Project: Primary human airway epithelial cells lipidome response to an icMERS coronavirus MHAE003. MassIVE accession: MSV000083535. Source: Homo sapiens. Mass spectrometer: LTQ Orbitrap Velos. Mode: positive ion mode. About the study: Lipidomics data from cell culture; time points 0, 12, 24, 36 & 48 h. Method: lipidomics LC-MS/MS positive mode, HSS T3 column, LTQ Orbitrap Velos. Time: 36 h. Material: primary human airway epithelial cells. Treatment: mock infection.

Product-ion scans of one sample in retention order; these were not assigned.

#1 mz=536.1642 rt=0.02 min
- m/z:299.0616, y:100
- m/z:281.0510, y:55
- m/z:149.0448, y:48
- m/z:415.0362, y:43
- m/z:344.9760, y:22
- m/z:167.0553, y:19
- m/z:359.0284, y:16
- m/z:221.0842, y:10
- m/z:223.0634, y:8
- m/z:239.0945, y:7
- m/z:341.0172, y:7

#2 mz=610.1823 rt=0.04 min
- m/z:355.0696, y:100
- m/z:285.0095, y:26
- m/z:221.0841, y:24
- m/z:299.0614, y:20
- m/z:239.0946, y:16
- m/z:149.0446, y:15
- m/z:281.0508, y:12
- m/z:400.9847, y:10
- m/z:418.9949, y:9
- m/z:415.0362, y:9
- m/z:344.9762, y:6
- m/z:167.0553, y:6

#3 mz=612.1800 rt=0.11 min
- m/z:357.0670, y:100
- m/z:285.0095, y:93
- m/z:287.0067, y:80
- m/z:355.0699, y:64
- m/z:149.0448, y:62
- m/z:221.0841, y:60
- m/z:286.0090, y:48
- m/z:356.0705, y:47
- m/z:299.0615, y:44
- m/z:239.0945, y:41
- m/z:301.0589, y:39
- m/z:402.9836, y:35
- m/z:420.9923, y:30
- m/z:167.0553, y:27

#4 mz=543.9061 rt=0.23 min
- m/z:526.3877, y:100
- m/z:481.4636, y:99
- m/z:525.5788, y:79
- m/z:499.4715, y:40
- m/z:527.3558, y:39
- m/z:463.3818, y:39
- m/z:480.7269, y:26
- m/z:383.4401, y:20
- m/z:508.1745, y:16
- m/z:456.2465, y:16
- m/z:486.1022, y:16
- m/z:409.3353, y:13
- m/z:453.3215, y:13
- m/z:341.3314, y:13

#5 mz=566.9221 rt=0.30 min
- m/z:548.8937, y:100
- m/z:549.6317, y:46
- m/z:503.1837, y:29
- m/z:521.8695, y:28
- m/z:523.0779, y:20
- m/z:550.3231, y:18
- m/z:506.9845, y:15
- m/z:525.9979, y:13
- m/z:469.4164, y:12
- m/z:531.3783, y:12
- m/z:504.3002, y:11
- m/z:544.3971, y:10
- m/z:485.2819, y:10
- m/z:448.1754, y:9

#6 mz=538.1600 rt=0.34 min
- m/z:301.0588, y:100
- m/z:299.0616, y:94
- m/z:417.0348, y:83
- m/z:149.0449, y:83
- m/z:281.0510, y:52
- m/z:283.0487, y:48
- m/z:300.0620, y:41
- m/z:346.9736, y:31
- m/z:167.0555, y:29
- m/z:282.0515, y:28
- m/z:361.0251, y:21
- m/z:151.0415, y:19
- m/z:223.0647, y:13
- m/z:344.9764, y:12

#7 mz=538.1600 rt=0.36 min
- m/z:521.1806, y:100
- m/z:505.1440, y:35
- m/z:283.1451, y:11
- m/z:520.1591, y:9
- m/z:281.0298, y:9
- m/z:282.1210, y:5

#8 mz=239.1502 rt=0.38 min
- m/z:221.1837, y:100
- m/z:222.1570, y:16
- m/z:197.0606, y:14
- m/z:139.1436, y:13
- m/z:181.1786, y:10
- m/z:179.1637, y:9
- m/z:196.1584, y:9
- m/z:203.1644, y:9
- m/z:167.1902, y:8
- m/z:133.1124, y:8
- m/z:138.1516, y:8
- m/z:124.1377, y:7
- m/z:195.2310, y:7
- m/z:166.1414, y:6

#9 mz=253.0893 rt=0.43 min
- m/z:235.1956, y:100
- m/z:196.1317, y:34
- m/z:181.2183, y:31
- m/z:138.1382, y:25
- m/z:180.2317, y:25
- m/z:236.2551, y:20
- m/z:195.0573, y:19
- m/z:153.1593, y:9
- m/z:211.1504, y:9
- m/z:178.1792, y:8
- m/z:197.0974, y:7
- m/z:207.1745, y:7
- m/z:175.1198, y:6
- m/z:169.1671, y:5

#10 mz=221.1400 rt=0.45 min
- m/z:203.1509, y:100
- m/z:161.1248, y:55
- m/z:179.1210, y:44
- m/z:178.1833, y:28
- m/z:180.0863, y:26
- m/z:163.0929, y:22
- m/z:193.1626, y:22
- m/z:175.1922, y:22
- m/z:177.1314, y:19
- m/z:137.1578, y:13
- m/z:165.1231, y:13
- m/z:161.9435, y:12
- m/z:147.1785, y:12
- m/z:149.1060, y:10

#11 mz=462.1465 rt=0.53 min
- m/z:445.1520, y:100
- m/z:399.1251, y:15
- m/z:443.9030, y:11
- m/z:417.2279, y:10
- m/z:381.2613, y:6
- m/z:418.2522, y:5
- m/z:341.2458, y:5
- m/z:402.0777, y:4
- m/z:446.1848, y:4

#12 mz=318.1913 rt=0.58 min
- m/z:301.1615, y:100
- m/z:300.0833, y:41
- m/z:157.1950, y:32
- m/z:273.2079, y:21
- m/z:255.2722, y:18
- m/z:183.1857, y:16
- m/z:277.0614, y:15
- m/z:282.2831, y:10
- m/z:258.2149, y:10
- m/z:239.2079, y:9
- m/z:179.0987, y:9
- m/z:122.9903, y:8
- m/z:291.2868, y:7
- m/z:165.1158, y:7

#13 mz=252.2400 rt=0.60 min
- m/z:180.1870, y:100
- m/z:138.1780, y:31
- m/z:153.1136, y:26
- m/z:140.0609, y:14
- m/z:195.2365, y:10
- m/z:234.2357, y:8
- m/z:155.1610, y:8
- m/z:235.1413, y:7

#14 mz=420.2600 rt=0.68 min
- m/z:403.2482, y:100
- m/z:357.2656, y:74
- m/z:375.0796, y:51
- m/z:402.1244, y:51
- m/z:339.2871, y:30
- m/z:230.1113, y:27
- m/z:168.9963, y:25
- m/z:276.0756, y:21
- m/z:127.0834, y:21
- m/z:385.4076, y:20
- m/z:171.0054, y:19
- m/z:309.2628, y:18
- m/z:322.3010, y:17
- m/z:360.1964, y:17

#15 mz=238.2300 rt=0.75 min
- m/z:166.1665, y:100
- m/z:139.0728, y:49
- m/z:138.1848, y:48
- m/z:124.1489, y:42
- m/z:197.0856, y:31
- m/z:220.1964, y:27
- m/z:181.2005, y:17
- m/z:221.0151, y:9
- m/z:178.0409, y:8
- m/z:155.1655, y:5
- m/z:113.0984, y:5

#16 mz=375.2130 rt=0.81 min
- m/z:359.1521, y:100
- m/z:331.2271, y:56
- m/z:341.2762, y:51
- m/z:313.2106, y:50
- m/z:316.9779, y:33
- m/z:295.2811, y:26
- m/z:316.0064, y:24
- m/z:332.2207, y:24
- m/z:297.1238, y:18
- m/z:246.2406, y:16
- m/z:241.2072, y:15
- m/z:136.8301, y:14
- m/z:248.9388, y:13
- m/z:258.1045, y:13

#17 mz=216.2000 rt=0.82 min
- m/z:198.1851, y:100
- m/z:174.8987, y:7
- m/z:98.9752, y:7
- m/z:196.8187, y:6
- m/z:160.0245, y:6
- m/z:129.8667, y:5

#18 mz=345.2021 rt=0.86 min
- m/z:301.2717, y:100
- m/z:328.3486, y:87
- m/z:283.1844, y:35
- m/z:311.2668, y:35
- m/z:329.2535, y:34
- m/z:286.0920, y:31
- m/z:287.1079, y:24
- m/z:207.1257, y:20
- m/z:108.0458, y:19
- m/z:220.2688, y:15
- m/z:183.1222, y:14
- m/z:258.8573, y:13
- m/z:310.1526, y:12
- m/z:211.0974, y:11

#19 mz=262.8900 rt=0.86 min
- m/z:262.8879, y:100
- m/z:164.9289, y:19
- m/z:104.9925, y:16
- m/z:220.9251, y:13
- m/z:124.9365, y:7
- m/z:245.2274, y:6
- m/z:176.9237, y:5
- m/z:245.1883, y:5
- m/z:151.0751, y:4
- m/z:104.0557, y:4
- m/z:113.9449, y:4
- m/z:249.7222, y:4

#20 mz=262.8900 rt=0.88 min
- m/z:245.1911, y:100
- m/z:217.1991, y:22
- m/z:221.0493, y:21
- m/z:246.2080, y:15
- m/z:244.2506, y:14
- m/z:222.0166, y:13
- m/z:149.1016, y:12
- m/z:137.0486, y:9
- m/z:228.2036, y:8
- m/z:180.9546, y:7
- m/z:220.1447, y:7
- m/z:163.1880, y:6
- m/z:165.1234, y:6
- m/z:205.1508, y:6

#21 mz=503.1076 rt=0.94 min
- m/z:281.0308, y:100
- m/z:485.2427, y:44
- m/z:221.1016, y:29
- m/z:415.0793, y:22
- m/z:459.1162, y:21
- m/z:443.1651, y:14
- m/z:493.7533, y:13
- m/z:422.4956, y:10
- m/z:458.1864, y:10
- m/z:405.1156, y:9
- m/z:441.1523, y:9
- m/z:327.2273, y:9
- m/z:486.3073, y:8
- m/z:414.2393, y:6

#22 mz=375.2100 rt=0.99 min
- m/z:357.1907, y:100
- m/z:314.9248, y:47
- m/z:358.2336, y:27
- m/z:277.0421, y:18
- m/z:312.2465, y:18
- m/z:344.0728, y:14
- m/z:137.1499, y:13
- m/z:330.3356, y:12
- m/z:331.3730, y:12
- m/z:317.2381, y:12
- m/z:217.0353, y:11
- m/z:332.9242, y:10
- m/z:263.0265, y:10
- m/z:174.1862, y:9

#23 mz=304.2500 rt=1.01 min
- m/z:286.2969, y:100
- m/z:287.1843, y:92
- m/z:240.9957, y:74
- m/z:243.9402, y:47
- m/z:262.8765, y:32
- m/z:259.1545, y:29
- m/z:183.0935, y:18
- m/z:123.1530, y:17
- m/z:244.8521, y:16
- m/z:208.1584, y:16
- m/z:232.1047, y:12
- m/z:211.0778, y:12
- m/z:269.1967, y:11
- m/z:223.1385, y:11

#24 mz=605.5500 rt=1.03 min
- m/z:587.5020, y:100
- m/z:265.3116, y:74
- m/z:267.3192, y:53
- m/z:588.2803, y:48
- m/z:545.1595, y:47
- m/z:507.3372, y:37
- m/z:562.7303, y:30
- m/z:531.7015, y:27
- m/z:561.0192, y:24
- m/z:247.2992, y:24
- m/z:594.2108, y:24
- m/z:561.8760, y:20
- m/z:255.1033, y:19
- m/z:524.7809, y:19

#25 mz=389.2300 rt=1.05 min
- m/z:371.2545, y:100
- m/z:372.1927, y:78
- m/z:326.2962, y:62
- m/z:344.0604, y:56
- m/z:354.2487, y:24
- m/z:331.1522, y:20
- m/z:329.0291, y:19
- m/z:389.2325, y:17
- m/z:299.0065, y:16
- m/z:345.0222, y:16
- m/z:327.1203, y:15
- m/z:332.0966, y:15
- m/z:345.9887, y:14
- m/z:229.1901, y:13

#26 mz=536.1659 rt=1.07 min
- m/z:299.0616, y:100
- m/z:281.0511, y:54
- m/z:149.0448, y:47
- m/z:415.0363, y:44
- m/z:344.9762, y:21
- m/z:167.0554, y:18
- m/z:359.0284, y:15
- m/z:221.0843, y:9
- m/z:223.0635, y:9
- m/z:239.0950, y:7
- m/z:341.0177, y:7

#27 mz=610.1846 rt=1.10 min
- m/z:355.0696, y:100
- m/z:285.0093, y:28
- m/z:221.0841, y:24
- m/z:299.0615, y:22
- m/z:239.0946, y:17
- m/z:149.0448, y:15
- m/z:281.0508, y:11
- m/z:400.9845, y:9
- m/z:418.9951, y:9
- m/z:415.0359, y:8
- m/z:167.0554, y:5
- m/z:344.9756, y:5

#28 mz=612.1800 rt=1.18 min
- m/z:357.0674, y:100
- m/z:355.0697, y:72
- m/z:356.0699, y:39
- m/z:221.0843, y:36
- m/z:285.0096, y:31
- m/z:149.0449, y:25
- m/z:287.0063, y:24
- m/z:299.0618, y:22
- m/z:239.0944, y:19
- m/z:301.0592, y:16
- m/z:223.0803, y:13
- m/z:417.0344, y:13
- m/z:402.9822, y:12
- m/z:283.0477, y:11

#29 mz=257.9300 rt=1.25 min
- m/z:257.9330, y:100
- m/z:160.0287, y:14
- m/z:237.9133, y:13
- m/z:227.2182, y:12
- m/z:212.9578, y:12
- m/z:236.9074, y:11

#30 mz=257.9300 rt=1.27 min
- m/z:241.1940, y:100
- m/z:240.1344, y:57
- m/z:197.1136, y:49
- m/z:239.2027, y:38
- m/z:215.9913, y:20
- m/z:173.2255, y:14
- m/z:230.1895, y:11
- m/z:185.1675, y:10
- m/z:223.1576, y:10
- m/z:196.1317, y:10
- m/z:211.1534, y:9
- m/z:188.1817, y:8
- m/z:231.1343, y:7
- m/z:199.1107, y:7
